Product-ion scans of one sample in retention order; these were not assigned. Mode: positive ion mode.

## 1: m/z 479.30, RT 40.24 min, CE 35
264.32(301)|337.34(943)|338.32(6664)|
461.19(9999)

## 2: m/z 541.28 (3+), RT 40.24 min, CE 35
491.54(1338)|498.09(419)|509.88(957)|
525.97(713)|680.29(384)|736.78(9999)|
737.45(724)

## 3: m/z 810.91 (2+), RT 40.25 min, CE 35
308.19(403)|439.29(328)|666.07(1958)|
679.89(4865)|680.51(3313)|722.70(1981)|
727.68(711)|728.42(404)|736.36(9999)|
737.03(6191)|788.11(2488)|788.90(540)|
793.31(974)|801.68(582)|994.50(607)|
1065.56(1228)|1066.54(723)|1164.59(2546)|
1165.63(1248)|1166.67(303)|1221.65(1124)|
1222.56(537)

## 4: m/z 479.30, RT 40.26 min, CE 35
337.32(1339)|338.30(6103)|418.27(368)|
461.10(9999)

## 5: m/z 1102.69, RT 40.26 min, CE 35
339.36(829)|391.08(431)|485.29(2477)|
486.37(3044)|487.39(889)|607.37(1023)|
608.35(1164)|647.38(2479)|648.29(3205)|
665.24(9853)|666.37(9999)|713.11(370)|
745.20(476)|746.34(603)|834.35(449)|
835.37(422)|874.23(386)|875.18(442)|
892.35(1300)|893.52(1299)|970.50(337)|
971.53(1003)|989.52(771)|1043.89(1450)|
1044.51(1940)|1074.65(358)|1083.88(1461)|
1084.75(4404)

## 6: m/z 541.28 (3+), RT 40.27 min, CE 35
491.65(1277)|510.04(976)|525.82(588)|
680.27(493)|736.82(9999)

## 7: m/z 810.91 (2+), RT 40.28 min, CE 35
666.20(1633)|680.06(5043)|680.94(623)|
722.55(1170)|728.21(368)|736.59(9999)|
737.37(1374)|788.15(1938)|789.03(485)|
793.04(407)|793.86(516)|994.45(543)|
1065.49(852)|1066.49(360)|1164.52(1346)|
1165.56(768)|1221.48(652)|1222.74(397)

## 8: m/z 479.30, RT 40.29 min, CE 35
337.45(1964)|338.37(6674)|418.19(502)|
460.32(1511)|461.20(9999)

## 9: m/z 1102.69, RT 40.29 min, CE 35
339.29(703)|391.32(378)|485.34(2431)|
486.33(1725)|504.27(450)|514.25(319)|
598.39(332)|607.35(967)|608.51(344)|
632.26(398)|647.31(2641)|648.41(1639)|
665.30(9999)|666.41(4726)|891.47(683)|
892.40(1102)|971.54(561)|989.67(382)|
1043.45(1571)|1044.47(1197)|1074.58(402)|
1083.57(1825)|1084.66(2544)

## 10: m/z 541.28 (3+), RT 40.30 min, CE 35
491.53(1192)|509.91(831)|525.94(505)|
680.23(580)|736.71(9999)|737.44(724)

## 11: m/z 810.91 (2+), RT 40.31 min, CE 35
666.10(1605)|679.83(3349)|680.55(2051)|
722.37(814)|723.06(634)|727.77(403)|
736.57(9999)|737.43(1203)|787.84(1170)|
788.59(1387)|793.12(803)|793.93(451)|
801.65(325)|994.47(458)|1065.48(767)|
1066.52(416)|1164.61(1797)|1165.61(981)|
1221.59(562)|1222.63(420)

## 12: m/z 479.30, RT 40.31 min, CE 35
263.33(307)|337.35(5317)|338.41(6415)|
417.14(442)|418.16(389)|460.19(8500)|
461.20(9999)

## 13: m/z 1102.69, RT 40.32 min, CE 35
339.20(460)|485.34(2163)|486.27(2031)|
487.23(329)|504.33(745)|514.28(620)|
599.39(368)|607.32(754)|608.42(935)|
632.23(321)|633.29(347)|647.38(2649)|
648.41(2527)|665.32(8422)|666.33(9999)|
745.30(340)|746.39(602)|835.30(523)|
891.42(587)|892.51(1288)|893.42(497)|
970.91(588)|971.65(372)|989.58(536)|
1043.53(760)|1044.52(2372)|1083.61(1263)|
1084.57(4240)

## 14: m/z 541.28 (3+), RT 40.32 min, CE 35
491.46(1328)|498.07(397)|509.85(925)|
525.85(603)|680.21(620)|736.79(9999)|
737.48(724)

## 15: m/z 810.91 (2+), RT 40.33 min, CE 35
666.08(1161)|679.87(3088)|680.51(2348)|
722.35(641)|723.07(582)|736.59(9999)|
737.50(949)|787.88(945)|788.65(1195)|
793.20(507)|793.87(412)|801.63(392)|
994.46(382)|1065.50(718)|1066.65(336)|
1164.52(1744)|1165.61(954)|1221.59(669)|
1222.60(308)

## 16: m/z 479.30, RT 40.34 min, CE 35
337.34(1844)|338.34(6020)|417.91(447)|
460.48(2732)|461.27(9999)

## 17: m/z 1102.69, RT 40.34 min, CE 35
339.17(754)|357.29(329)|372.30(381)|
485.31(2563)|486.30(2257)|487.35(392)|
504.27(529)|536.47(404)|607.34(876)|
608.23(733)|632.34(504)|647.28(3401)|
648.36(2700)|665.32(9999)|666.36(7118)|
746.41(435)|874.52(354)|891.56(757)|
892.42(1291)|893.36(713)|970.33(563)|
971.42(609)|989.59(521)|1043.50(622)|
1044.54(2012)|1074.67(366)|1083.58(1721)|
1084.66(3867)

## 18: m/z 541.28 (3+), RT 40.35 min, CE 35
491.53(1025)|509.81(635)|525.99(494)|
680.14(479)|736.82(9999)

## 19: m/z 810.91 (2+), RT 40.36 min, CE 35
308.28(392)|439.22(325)|456.38(444)|
538.22(354)|555.38(341)|626.47(359)|
665.82(1551)|666.56(1073)|671.12(326)|
680.04(8339)|680.94(928)|722.67(1915)|
723.58(352)|727.96(1339)|736.34(9999)|
737.02(8290)|788.16(2832)|788.96(495)|
793.21(1220)|793.88(853)|802.09(657)|
994.49(789)|1065.56(1529)|1066.47(556)|
1164.52(2595)|1165.50(2046)|1221.55(1146)|
1222.56(498)

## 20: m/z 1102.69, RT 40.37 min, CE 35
339.30(726)|340.20(633)|372.36(560)|
485.28(2005)|486.33(1853)|487.32(605)|
504.21(725)|514.41(386)|607.30(1112)|
608.34(925)|632.26(359)|633.38(420)|
647.29(2084)|648.30(2866)|665.32(8988)|
666.33(9999)|835.06(460)|874.55(375)|
891.39(710)|892.44(1182)|893.46(1052)|
971.31(1048)|989.52(656)|1043.82(1603)|
1044.64(2114)|1074.34(719)|1084.09(941)|
1084.71(5800)

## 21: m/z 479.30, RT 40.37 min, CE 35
264.24(376)|337.30(1483)|338.29(7363)|
418.12(357)|460.33(1083)|461.20(9999)

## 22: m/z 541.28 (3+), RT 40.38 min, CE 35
491.51(1239)|509.86(701)|525.89(348)|
680.24(496)|736.82(9999)

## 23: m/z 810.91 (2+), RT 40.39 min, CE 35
666.12(1251)|679.86(2978)|680.56(2746)|
722.63(1428)|727.79(394)|728.51(345)|
736.60(9999)|737.40(1279)|788.10(2035)|
793.19(692)|801.63(320)|994.45(468)|
1065.46(935)|1066.60(328)|1164.53(1658)|
1165.54(906)|1221.58(865)|1222.59(405)

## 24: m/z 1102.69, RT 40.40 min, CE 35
339.26(844)|392.25(427)|485.28(2439)|
486.31(2447)|487.38(414)|504.39(483)|
505.26(626)|514.21(538)|536.29(394)|
598.43(449)|607.35(929)|608.45(795)|
633.38(548)|647.31(2690)|648.30(2199)|
665.33(8398)|666.42(9999)|746.44(432)|
834.23(572)|892.46(1339)|893.50(992)|
971.43(738)|989.52(861)|1043.48(525)|
1044.53(2732)|1073.87(399)|1084.10(2124)|
1084.77(3662)

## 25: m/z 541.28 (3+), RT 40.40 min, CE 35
491.58(1361)|498.02(309)|509.98(890)|
525.92(676)|680.30(429)|736.90(9999)

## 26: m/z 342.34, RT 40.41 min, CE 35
283.35(9999)

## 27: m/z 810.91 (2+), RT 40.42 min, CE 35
308.21(394)|439.23(449)|538.25(304)|
665.83(1599)|666.55(1178)|680.08(8178)|
680.92(1042)|722.67(2385)|727.70(821)|
736.38(9999)|737.01(8256)|788.24(3318)|
792.86(418)|793.63(1461)|801.58(673)|
994.53(709)|995.40(533)|1065.47(1512)|
1066.42(745)|1164.56(2795)|1165.55(1535)|
1166.63(462)|1221.54(1107)|1222.60(825)

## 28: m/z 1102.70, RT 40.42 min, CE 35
339.33(518)|372.30(411)|391.28(357)|
485.41(2230)|486.35(1357)|487.35(315)|
504.37(302)|514.37(422)|536.39(513)|
598.26(401)|607.29(911)|608.37(429)|
647.30(2351)|648.30(1526)|665.29(9999)|
666.38(4453)|745.33(410)|891.43(519)|
892.43(1036)|893.45(436)|971.60(490)|
988.41(327)|989.53(343)|1043.51(1332)|
1044.44(1395)|1083.58(1952)|1084.55(2695)

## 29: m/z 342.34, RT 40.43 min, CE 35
283.28(9999)

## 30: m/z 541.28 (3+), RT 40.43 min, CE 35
491.56(1092)|498.07(471)|509.87(1165)|
525.95(831)|680.27(591)|736.76(9999)|
737.41(1588)

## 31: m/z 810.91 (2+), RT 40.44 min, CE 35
665.99(1284)|679.78(2859)|680.41(2080)|
681.13(395)|722.64(1471)|727.70(395)|
736.62(9999)|737.53(595)|788.12(1761)|
793.65(756)|801.68(354)|994.44(314)|
1065.50(1018)|1066.51(321)|1164.51(1692)|
1165.57(860)|1221.54(396)|1222.48(570)

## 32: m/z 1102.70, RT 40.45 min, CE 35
339.11(718)|372.18(419)|391.26(408)|
485.32(2749)|486.36(2131)|504.45(556)|
514.31(471)|536.34(427)|607.39(1211)|
608.34(654)|632.50(638)|633.43(509)|
647.33(3039)|648.28(2729)|665.30(9999)|
666.37(8925)|745.37(466)|746.33(575)|
834.88(482)|891.46(629)|892.40(1461)|
893.49(1103)|971.50(828)|989.36(447)|
1043.38(1009)|1044.44(2593)|1083.61(1875)|
1084.63(3786)

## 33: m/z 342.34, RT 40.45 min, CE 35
283.34(9999)

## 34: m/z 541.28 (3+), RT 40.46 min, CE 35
491.47(953)|509.89(738)|526.02(391)|
680.30(411)|736.89(9999)

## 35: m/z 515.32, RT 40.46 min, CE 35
235.10(7343)|243.41(6450)|261.22(4877)|
267.47(4314)|279.25(4707)|359.06(3615)|
360.42(1631)|367.09(9999)|395.51(4455)|
403.04(3318)|419.40(4121)|423.41(6899)|
442.92(4968)|457.26(9208)|459.32(1501)|
497.11(6284)

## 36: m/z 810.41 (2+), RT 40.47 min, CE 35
308.20(332)|439.26(671)|456.22(488)|
538.26(325)|665.79(1224)|666.55(1174)|
680.06(9462)|680.92(1205)|722.73(1701)|
723.46(348)|727.65(943)|728.42(493)|
736.32(9374)|736.98(9999)|787.91(2578)|
788.73(1992)|793.24(1651)|794.00(702)|
801.71(798)|994.50(714)|1065.52(1426)|
1066.51(704)|1164.49(3147)|1165.54(1712)|
1166.64(476)|1221.52(1395)|1222.51(678)

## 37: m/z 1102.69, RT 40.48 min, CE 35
339.32(591)|372.25(340)|485.35(2173)|
486.34(2527)|487.18(660)|504.19(770)|
514.17(458)|607.35(1004)|608.40(1327)|
632.43(734)|647.34(3466)|648.30(2783)|
665.32(9999)|666.41(9867)|745.36(371)|
746.19(375)|875.50(343)|891.44(661)|
892.46(1413)|893.52(862)|970.33(341)|
971.47(1178)|988.31(362)|989.36(378)|
1043.56(1133)|1044.46(2422)|1083.70(1164)|
1084.58(4943)

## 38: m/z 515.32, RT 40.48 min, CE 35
161.06(816)|179.37(2951)|187.36(3982)|
231.26(1495)|233.22(4306)|258.97(1232)|
261.26(1302)|303.24(2175)|309.41(3576)|
319.36(1859)|334.92(4880)|338.96(3874)|
351.57(1124)|353.51(3567)|365.12(2342)|
368.21(5737)|419.16(2778)|423.66(1247)|
440.06(1360)|443.42(1495)|459.70(1975)|
479.20(9999)|487.00(632)|497.04(7109)|
497.88(1196)

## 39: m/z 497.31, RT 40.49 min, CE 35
159.14(719)|171.12(549)|173.24(914)|
183.25(557)|185.09(449)|187.31(499)|
199.18(535)|201.14(461)|243.33(723)|
259.29(469)|261.21(1982)|285.28(474)|
303.33(711)|315.30(718)|317.40(682)|
323.29(455)|327.31(546)|333.33(874)|
335.26(9999)|341.40(528)|351.30(1555)|
369.34(1367)|377.32(451)|387.36(573)|
405.33(655)|443.41(2881)|461.31(2096)|
479.37(2612)

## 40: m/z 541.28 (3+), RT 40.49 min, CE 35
491.54(1148)|509.89(1011)|525.76(677)|
680.32(571)|736.78(9999)|737.49(719)

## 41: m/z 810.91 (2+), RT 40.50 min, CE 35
666.06(1139)|680.08(5024)|680.98(501)|
722.36(715)|723.04(619)|727.61(349)|
736.60(9999)|737.46(801)|787.86(1210)|
788.48(1033)|793.24(626)|793.85(358)|
801.70(450)|994.47(381)|1065.58(890)|
1164.55(1442)|1165.60(901)|1221.63(717)|
1222.64(393)

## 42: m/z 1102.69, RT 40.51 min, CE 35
339.24(680)|485.27(2001)|486.31(2447)|
487.37(709)|504.29(629)|536.22(477)|
607.39(1293)|608.50(768)|647.34(2333)|
648.44(3281)|665.27(7953)|666.34(9999)|
860.45(302)|875.23(447)|891.42(384)|
892.42(1182)|893.44(1081)|970.63(300)|
971.58(1175)|989.14(524)|1043.60(824)|
1044.61(2795)|1074.65(373)|1083.76(1081)|
1084.64(4314)

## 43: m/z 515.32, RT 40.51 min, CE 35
251.09(4160)|284.32(9999)|297.38(5278)|
350.37(5742)|353.27(4067)|367.67(1184)|
368.38(1787)|443.37(3413)|459.33(1969)|
469.31(5063)|497.10(3833)|498.27(1960)

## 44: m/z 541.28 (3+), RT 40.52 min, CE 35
491.57(1481)|510.05(770)|525.88(777)|
680.20(527)|736.85(9999)|737.49(1146)

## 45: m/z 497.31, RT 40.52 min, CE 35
159.10(490)|173.22(724)|175.16(472)|
183.14(505)|185.22(631)|187.27(490)|
199.26(604)|201.17(529)|241.26(618)|
243.36(878)|259.16(578)|261.28(1747)|
301.25(516)|303.32(933)|315.43(819)|
327.41(552)|333.37(627)|335.42(9999)|
341.37(431)|351.26(1449)|363.39(489)|
369.37(1789)|377.32(830)|387.29(774)|
405.38(792)|443.37(3637)|461.30(1941)|
479.20(2780)

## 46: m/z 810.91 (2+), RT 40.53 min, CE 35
665.86(673)|666.65(560)|680.06(4123)|
680.95(463)|722.38(814)|723.21(370)|
727.66(472)|736.62(9999)|737.51(739)|
788.14(1582)|793.65(570)|994.41(323)|
1065.50(668)|1066.53(321)|1164.54(1476)|
1165.50(690)|1221.59(738)

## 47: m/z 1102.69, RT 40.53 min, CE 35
339.28(622)|372.17(387)|391.15(397)|
485.38(2851)|486.35(1606)|487.24(389)|
504.20(450)|514.33(352)|607.18(1028)|
608.50(687)|647.25(2946)|648.39(1929)|
665.31(9999)|666.35(6122)|891.43(721)|
892.41(1196)|970.53(449)|971.55(624)|
989.52(403)|1043.47(898)|1044.48(1693)|
1073.64(367)|1074.42(330)|1083.56(1800)|
1084.60(3139)

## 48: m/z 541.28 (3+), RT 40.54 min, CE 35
491.50(1256)|509.89(797)|525.85(362)|
680.18(463)|736.76(9999)

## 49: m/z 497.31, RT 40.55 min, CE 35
159.12(643)|161.18(668)|171.05(460)|
173.25(821)|183.13(651)|201.06(539)|
239.17(486)|241.26(635)|243.34(1188)|
259.38(587)|261.24(1671)|279.21(463)|
303.27(819)|309.23(445)|315.31(952)|
317.33(694)|323.35(427)|327.36(743)|
333.28(813)|335.24(9999)|341.40(736)|
351.29(1971)|369.35(1432)|387.34(738)|
443.35(2585)|461.38(2004)|478.61(475)|
479.33(2595)

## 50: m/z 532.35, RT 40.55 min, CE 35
188.25(2507)|310.16(6923)|353.28(8783)|
402.07(7719)|461.55(9999)|476.91(8852)|
497.22(6913)|501.31(5659)

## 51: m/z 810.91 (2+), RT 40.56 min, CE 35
666.07(1265)|680.10(4465)|681.00(381)|
722.43(782)|723.04(606)|728.05(407)|
736.59(9999)|737.46(756)|788.21(1886)|
793.54(577)|801.71(416)|994.45(355)|
1065.46(818)|1066.55(308)|1164.56(1365)|
1165.52(798)|1221.62(589)|1222.64(388)

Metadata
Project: Comparison of leaf metabolites among spinach varieties 2
Accession: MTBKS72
